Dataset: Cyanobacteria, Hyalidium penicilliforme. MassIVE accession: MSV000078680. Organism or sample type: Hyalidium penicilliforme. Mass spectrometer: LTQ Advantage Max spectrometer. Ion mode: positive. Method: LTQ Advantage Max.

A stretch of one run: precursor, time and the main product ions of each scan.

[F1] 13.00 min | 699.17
strong (>30%): 492.2151 635.2864
medium (5-30%): 262.0402 408.9905 423.0854 454.9864 607.0968 634.6187
weak (<5%): 227.0546 291.2199 380.8112 510.3442 670.9391 681.1598

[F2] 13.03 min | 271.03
strong (>30%): 215.2145 243.2353 253.0995
medium (5-30%): 130.9772 147.0927 157.0927 160.9058 171.1148 180.9261 185.8903 187.0050 197.1909 201.2057 206.2381 207.2406 209.1532 227.8025 229.1949 235.1313 238.0703 238.8768 246.1878 249.7549 256.2289
weak (<5%): 136.0446 145.0840 254.2974 257.0406

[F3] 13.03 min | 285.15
strong (>30%): 223.0169 239.2082 243.2818 253.0997 257.2650 267.1136
medium (5-30%): 105.0064 129.1508 144.9559 159.0482 169.0850 177.2253 179.8034 183.1444 186.9341 187.9426 213.1149 217.2105 225.1711 225.8849 227.1883 235.0933 237.7630 249.2452 255.7500 268.2717 269.1772 276.8099

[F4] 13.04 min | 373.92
strong (>30%): 324.2910 342.1807 356.2955 358.1057
medium (5-30%): 156.0005 192.1758 206.1728 208.1556 218.1704 220.1863 229.9460 234.1732 242.1758 256.1453 272.2245 282.2359 346.2965 348.6848 357.3464
weak (<5%): 135.1393 151.0645 171.1642 209.2540 216.0017 248.2239 260.2328 316.0562 322.3176

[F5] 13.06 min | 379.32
strong (>30%): 250.1356 265.1697
medium (5-30%): 152.0812 222.1607 243.1776 266.1977 275.0927 293.1199 361.0912
weak (<5%): 276.1477 347.2690

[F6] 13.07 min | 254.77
strong (>30%): 197.2004 211.0300 219.1380 226.9822 237.1459 240.2791
medium (5-30%): 125.9984 130.0698 134.9496 136.9794 149.0577 164.1124 171.1382 172.0390 175.1480 176.0479 176.9350 178.1968 183.2024 184.7989 194.1756 194.9160 198.0850 198.8597 212.0488 221.9292 223.1187 226.0964

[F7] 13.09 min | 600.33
strong (>30%): 477.9068 554.3337 557.2521 563.1903 568.3567 569.3788 582.2325
medium (5-30%): 344.8729 347.0743 354.8917 389.2188 433.1188 437.4118 444.3119 459.1552 464.1176 485.3212 496.0680 513.5489 519.2413 526.1731 539.2231 540.5543 543.3447 570.4078 581.2156 583.2888 584.9050

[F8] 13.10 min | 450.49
strong (>30%): 170.0567 188.0350 288.0971 418.0269 434.1632
medium (5-30%): 138.1561 171.1919 189.0511 240.9993 285.9320 287.0961 303.0672 305.0888 372.2502 384.4391 418.8082 440.9960 441.7596
weak (<5%): 206.1479 214.0060 289.1548 304.0337 373.3470 401.8563 426.1985 432.3754 433.2410 435.6705

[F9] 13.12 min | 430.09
strong (>30%): 357.1799 411.3884 412.2179
medium (5-30%): 374.0504 392.2061 393.3521 394.3983 397.1512 398.2693
weak (<5%): 130.1139 170.0826 189.9339 224.2547 228.0612 246.1292 328.2113 342.2094 348.0950 349.2568 350.2303 369.3035 376.1562 400.2815 401.4595

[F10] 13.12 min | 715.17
strong (>30%): 423.0905 650.1970
medium (5-30%): 261.9073 424.1089 441.1271 507.1771 566.0913 649.2460 651.2386 697.1158
weak (<5%): 262.9490 424.9553 442.0413 506.2274 696.1823

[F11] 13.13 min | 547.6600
strong (>30%): 515.3346
medium (5-30%): 320.8932 369.1287 511.2652 514.1757 516.2437 520.5465 529.1232 530.2163
weak (<5%): 320.0428 339.9125 345.3773 346.1109 369.9069 377.4189 429.3428 430.2711 432.6730 435.0612 486.4285 489.2979 496.9388 501.4313 512.1774 539.1890

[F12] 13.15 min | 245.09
strong (>30%): 195.1350 199.2322 213.2198 217.0841 227.0914
medium (5-30%): 112.9299 128.8922 144.9033 149.1276 159.1684 167.0652 175.2166 185.1665 187.1476 189.1112 198.0890 201.2258 203.0198
weak (<5%): 95.0579 111.0383 121.0372 122.1127 133.0708 143.1660 155.1425 170.8681 173.1267 191.0527

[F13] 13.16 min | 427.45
strong (>30%): 170.0637 188.0300 242.0013 395.3915 411.3982
medium (5-30%): 138.1462 240.9389 243.0429 259.0160 298.2499 307.1322 347.1169 372.2080 389.2484 400.3610 409.2362 410.3133 418.3808
weak (<5%): 186.2055 189.1423 206.0835 212.8558 224.0331 260.0598 373.2675 384.2599 391.2289 392.2847

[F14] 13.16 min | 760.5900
strong (>30%): 520.1957 728.4537
medium (5-30%): 335.1967 729.4958
weak (<5%): 521.1632 619.2378 710.4012

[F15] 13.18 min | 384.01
strong (>30%): 347.3326 348.3611
medium (5-30%): 135.9102 180.0161 220.1624 226.9532 228.0945 232.0988 248.8514 250.9549 269.1570 278.0298 279.0039 283.2373 299.2598 307.8024 323.2464 323.9504 327.2829 328.6547 331.2616 339.2962 341.1537 351.7240 365.4088 366.3818 369.2656 375.0827

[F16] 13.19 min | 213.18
strong (>30%): 194.9932
medium (5-30%): 137.0041 149.1328 177.0672
weak (<5%): 115.0186 135.0525 151.0384 153.1168 155.1685 159.1513

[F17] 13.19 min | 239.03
strong (>30%): 207.1022 221.1924
medium (5-30%): 133.0868 137.0024 157.1839 159.0139 163.0576 168.8780 177.0868 179.2199 181.1866 183.0893 194.1309 196.9823 203.1191 211.2234 223.0914 223.8351
weak (<5%): 120.9897 123.0798 130.9226 149.0315 159.9534 188.8891 193.0254 198.2364 221.9396 236.9367

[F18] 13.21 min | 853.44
strong (>30%): 613.1467 821.4294
medium (5-30%): 242.0770 259.0367 428.0942 817.2615

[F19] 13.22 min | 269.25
strong (>30%): 241.1640 251.0582
medium (5-30%): 109.0812 121.0018 122.0657 185.2181 191.1499 199.1367 205.2292 213.1735 215.0798 223.1648 233.0562 237.0737
weak (<5%): 123.1614 134.8951 138.9693 149.1250 154.9139 159.1525 171.1545 173.2191 175.0500 187.0006 206.9658 209.1425 212.1722 252.2930

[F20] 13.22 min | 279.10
strong (>30%): 149.0310 247.0595 261.0772
medium (5-30%): 99.9592 136.9101 179.9975 181.1961 182.1725 192.9291 201.0841 206.9103 208.9565 214.0349 215.1576 219.1343 225.2782 232.1459 235.1314 237.1498 237.7778 254.0990 254.8608 265.1310 267.0229 272.1555
weak (<5%): 98.0638 133.0431 244.1086

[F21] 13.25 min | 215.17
strong (>30%): 159.0981 197.0239
medium (5-30%): 117.0189 144.9867 151.1222 155.0451 157.9560 173.1284 174.0930 179.0639 182.9630 195.2162 197.8957
weak (<5%): 94.8891 106.9813 118.9272 130.9709 133.0718 135.0300 141.0274 147.1248 155.8006 171.1834 185.1287

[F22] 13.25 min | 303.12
strong (>30%): 271.2220 285.0944
medium (5-30%): 127.0518 135.0370 149.1084 197.0884 199.0512 207.1748 209.1110 213.2543 215.1889 219.2585 229.2012 235.1230 242.9698 244.1212 245.2515 248.0863 252.9821 257.0550 259.3032 261.0439 261.7623 267.1182 279.7969 286.1676 287.1906 289.3060

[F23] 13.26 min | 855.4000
strong (>30%): 613.4283 614.2786 615.2960 822.4573 823.4167
medium (5-30%): 242.1914 243.0893 244.0450 258.9996 260.0752 261.0373 428.1305 429.0970 430.1776 818.4255 821.7723
weak (<5%): 817.3297 819.5763

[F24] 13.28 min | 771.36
strong (>30%): 545.1403 739.4183
medium (5-30%): 374.0989 531.0952 649.2050 707.3456 753.2965
weak (<5%): 346.2555 423.0918 527.4180 544.5014

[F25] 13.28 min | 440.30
strong (>30%): 422.0474
medium (5-30%): 282.1105 322.2587 340.1935 372.2024 390.1640 408.2770
weak (<5%): 292.1224 404.2502

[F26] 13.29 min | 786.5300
strong (>30%): 545.1776 713.0401 753.4968 754.5518
medium (5-30%): 360.1063 423.1727 546.2245 649.1401
weak (<5%): 361.2076 699.0957 767.7872 768.5992

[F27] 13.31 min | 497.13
strong (>30%): 479.1052
medium (5-30%): 254.0148 309.1697 367.1998 381.2235 407.3356 453.3293 460.4763 461.3542 465.3999
weak (<5%): 266.9894 270.8721 313.9453 323.9055 330.9747 350.2792 363.4279 379.1957 383.1079 384.2926 406.7233 417.1724 425.2298 451.3005 464.2969 480.8578

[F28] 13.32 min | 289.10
strong (>30%): 253.1213 271.1775
medium (5-30%): 131.1004 145.0643 159.0506 161.0423 172.9735 174.9329 176.9570 185.1055 187.1339 193.0486 197.1172 199.1404 205.1777 209.0513 211.1836 215.1637 217.1457 223.2317 225.1413 229.0493 235.2116 243.1845 247.2154
weak (<5%): 117.1448 203.0451 230.9329

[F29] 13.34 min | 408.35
strong (>30%): 376.2500 390.2346
medium (5-30%): 358.3531
weak (<5%): 392.2868

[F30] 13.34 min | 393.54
strong (>30%): 187.9848 368.3831 384.3683
medium (5-30%): 114.0826 156.0822 205.0240 240.9726 261.0714 375.2347
weak (<5%): 189.0801 213.7927 356.3761 361.2345 376.3765
